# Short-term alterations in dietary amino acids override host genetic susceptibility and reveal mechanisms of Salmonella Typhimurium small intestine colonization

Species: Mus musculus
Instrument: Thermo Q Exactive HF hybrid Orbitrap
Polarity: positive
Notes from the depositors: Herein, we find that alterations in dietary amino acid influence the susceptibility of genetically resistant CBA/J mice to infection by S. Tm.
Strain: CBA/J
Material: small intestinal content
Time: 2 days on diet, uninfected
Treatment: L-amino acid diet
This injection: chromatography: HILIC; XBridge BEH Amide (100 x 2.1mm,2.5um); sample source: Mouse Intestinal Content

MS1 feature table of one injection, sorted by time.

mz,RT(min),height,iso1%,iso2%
102.1278,11.32,3.3e5,-,-
74.0964,11.33,3.1e6,-,-
116.0706,11.33,2.9e5,-,-
118.0862,11.35,8.9e5,-,-
74.0964,11.35,3.1e6,-,-
84.9601,11.36,3.1e6,-,-
84.9602,11.36,3.1e6,-,-
74.0964,11.37,3.0e6,-,-
118.0862,11.37,9.0e5,-,-
134.0812,11.37,2.9e5,-,-
84.9602,11.37,2.9e6,-,-
84.9602,11.39,2.4e6,-,-
499.2246,11.39,2.9e5,22,-
84.9602,11.40,2.2e6,-,-
74.0964,11.43,2.9e6,-,-
143.9970,11.43,7.1e5,-,-
74.0964,11.44,3.0e6,-,-
143.9969,11.46,5.6e5,-,-
74.0964,11.50,3.1e6,-,-
118.0862,11.51,9.2e5,-,-
146.1652,11.52,5.8e5,-,-
146.1652,11.54,5.6e5,-,-
118.0862,11.54,8.7e5,-,-
84.9601,11.55,9.7e5,-,-
167.0129,11.56,1.0e6,-,-
125.9863,11.57,2.1e6,-,-
677.1970,11.57,4.2e5,61,-
865.9210,11.57,2.9e5,91,-
118.0862,11.57,9.4e5,-,-
134.0812,11.57,3.1e5,-,-
493.2004,11.58,9.9e5,19,-
577.6167,11.58,9.4e5,86,-
162.0762,11.58,5.5e5,-,-
116.0706,11.58,3.1e5,-,-
125.9863,11.59,2.1e6,-,-
167.0129,11.60,8.7e5,-,-
74.0964,11.61,2.9e6,-,-
74.0964,11.62,2.9e6,-,-
74.0964,11.63,2.8e6,-,-
74.0964,11.64,2.9e6,-,-
125.9863,11.64,1.6e6,-,-
125.9863,11.66,1.5e6,-,-
74.0964,11.67,2.9e6,-,-
74.0964,11.68,2.8e6,-,-
162.0762,11.68,5.4e5,-,-
146.1653,11.68,4.6e5,-,-
666.2449,11.68,4.1e5,28,8
74.0964,11.69,2.9e6,-,-
118.0862,11.69,9.2e5,-,-
74.0964,11.70,2.9e6,-,-
74.0964,11.73,2.8e6,-,-
74.0964,11.76,2.8e6,-,-
167.0129,11.76,5.5e5,-,-
162.0762,11.77,5.4e5,-,-
118.0862,11.79,9.1e5,-,-
125.9863,11.80,1.1e6,-,-
118.0862,11.81,9.3e5,-,-
167.0129,11.81,5.1e5,-,-
74.0964,11.83,2.9e6,-,-
615.6308,11.85,3.6e5,86,-
74.0964,11.86,2.9e6,-,-
116.0706,11.86,2.9e5,-,-
118.0862,11.88,9.7e5,-,-
309.1656,11.89,1.4e6,-,-
633.2713,11.89,2.1e6,26,7
758.2233,11.89,4.4e5,62,-
84.9602,11.89,4.3e5,-,-
74.0964,11.90,3.0e6,-,-
125.9863,11.91,9.4e5,-,-
162.0761,11.91,5.7e5,-,-
74.0964,11.94,2.9e6,-,-
118.0862,11.94,9.4e5,-,-
74.0964,11.95,2.9e6,-,-
74.0964,11.96,2.8e6,-,-
118.0862,11.96,9.2e5,-,-
167.0129,11.96,4.3e5,-,-
125.9863,11.97,9.0e5,-,-
125.9863,11.98,8.4e5,-,-
74.0964,12.00,2.9e6,-,-
167.0129,12.01,3.9e5,-,-
74.0964,12.05,2.8e6,-,-
162.0761,12.06,5.4e5,-,-
167.0129,12.07,3.6e5,-,-
74.0964,12.07,2.8e6,-,-
74.0964,12.10,2.8e6,-,-
125.9862,12.12,7.4e5,-,-
167.0129,12.14,3.3e5,-,-
318.1295,12.15,3.4e6,13,1
309.1655,12.15,1.7e6,13,1
471.2185,12.15,1.1e6,21,-
282.1183,12.15,3.9e5,12,-
839.7513,12.15,3.2e5,51,-
278.1234,12.16,9.4e5,12,2
328.1390,12.16,6.0e5,17,-
280.1390,12.16,4.9e5,-,-
294.1546,12.16,2.9e5,14,-
118.0862,12.16,9.9e5,-,-
839.2496,12.16,5.0e5,-,-
134.0812,12.16,3.6e5,-,-
116.0706,12.16,3.3e5,-,-
842.2579,12.16,2.9e5,35,-
74.0964,12.17,2.6e6,-,-
74.0964,12.17,2.9e6,-,-
162.0761,12.17,5.7e5,-,-
118.0862,12.22,9.4e5,-,-
162.0761,12.22,5.7e5,-,-
118.0862,12.23,9.7e5,-,-
118.0862,12.24,9.5e5,-,-
125.9863,12.25,6.4e5,-,-
74.0964,12.25,2.8e6,-,-
162.0762,12.26,5.3e5,-,-
118.0862,12.27,9.2e5,-,-
74.0964,12.28,2.6e6,-,-
118.0862,12.29,9.2e5,-,-
74.0964,12.30,2.7e6,-,-
125.9863,12.31,6.2e5,-,-
162.0762,12.31,5.3e5,-,-
162.0761,12.35,5.7e5,-,-
162.0761,12.36,5.7e5,-,-
125.9863,12.38,6.4e5,-,-
918.3293,12.38,1.3e6,76,-
118.0862,12.38,1.0e6,-,-
920.2761,12.38,4.2e5,84,-
102.1278,12.38,3.0e5,-,-
74.0964,12.39,2.8e6,-,-
471.2185,12.39,1.2e6,20,-
282.1183,12.39,5.9e5,11,-
309.1656,12.39,2.0e6,13,-
328.1390,12.39,1.0e6,16,-
338.1748,12.39,5.5e5,-,-
294.1546,12.39,4.3e5,-,-
280.1391,12.39,7.4e5,12,-
134.0812,12.39,3.7e5,-,-
312.1110,12.39,3.5e5,14,5
268.1027,12.39,3.3e5,9,-
278.1234,12.40,1.2e6,13,-
923.2844,12.42,3.6e5,-,-
74.0964,12.44,2.8e6,-,-
162.0762,12.46,5.9e5,8,-
118.0862,12.48,9.4e5,-,-
74.0964,12.48,2.7e6,-,-
118.0862,12.49,9.2e5,-,-
74.0964,12.50,2.6e6,-,-
118.0862,12.50,9.5e5,-,-
125.9863,12.50,5.9e5,-,-
74.0964,12.52,2.5e6,-,-
118.0862,12.52,9.3e5,-,-
162.0761,12.57,6.1e5,-,-
125.9862,12.58,5.9e5,-,-
74.0964,12.59,2.8e6,-,-
118.0861,12.59,1.0e6,-,-
134.0812,12.59,3.7e5,-,-
116.0706,12.60,4.0e5,-,-
310.1131,12.61,2.8e5,14,-
278.1234,12.61,1.4e6,-,-
328.1389,12.61,1.3e6,18,-
471.2185,12.61,1.2e6,20,-
280.1390,12.61,8.8e5,12,2
294.1546,12.61,5.4e5,15,-
312.1110,12.61,4.2e5,12,5
342.1393,12.61,4.2e5,12,7
268.1026,12.61,3.6e5,12,-
309.1655,12.62,2.2e6,13,2
282.1183,12.62,7.6e5,11,-
1001.8326,12.62,3.8e5,51,-
504.1921,12.62,2.7e5,21,6
134.0812,12.62,3.6e5,-,-
162.0761,12.63,5.9e5,-,-
1002.3343,12.63,3.2e5,-,-
74.0964,12.63,2.8e6,-,-
125.9862,12.64,5.5e5,-,-
1001.3023,12.64,2.9e5,66,-
134.0812,12.65,3.8e5,-,-
162.0761,12.65,6.1e5,-,-
125.9862,12.66,5.6e5,-,-
74.0964,12.67,2.6e6,-,-
118.0862,12.67,1.0e6,-,-
74.0964,12.68,2.7e6,-,-
162.0761,12.69,5.8e5,-,-
74.0964,12.70,2.6e6,-,-
162.0761,12.72,5.6e5,-,-
74.0964,12.73,2.6e6,-,-
118.0862,12.75,9.3e5,-,-
74.0964,12.75,2.5e6,-,-
74.0964,12.76,2.6e6,-,-
162.0761,12.77,5.9e5,-,-
134.0812,12.77,3.7e5,-,-
118.0862,12.77,9.8e5,-,-
125.9862,12.78,5.1e5,-,-
319.1327,12.81,5.2e5,10,2
342.1393,12.81,4.1e5,15,7
268.1026,12.81,3.5e5,-,-
74.0964,12.81,2.7e6,-,-
278.1234,12.81,1.4e6,13,1
328.1389,12.81,1.2e6,16,1
471.2184,12.81,1.0e6,20,4
280.1390,12.81,8.2e5,12,-
294.1546,12.81,5.2e5,14,-
125.9862,12.81,5.1e5,-,-
312.1110,12.81,4.1e5,13,6
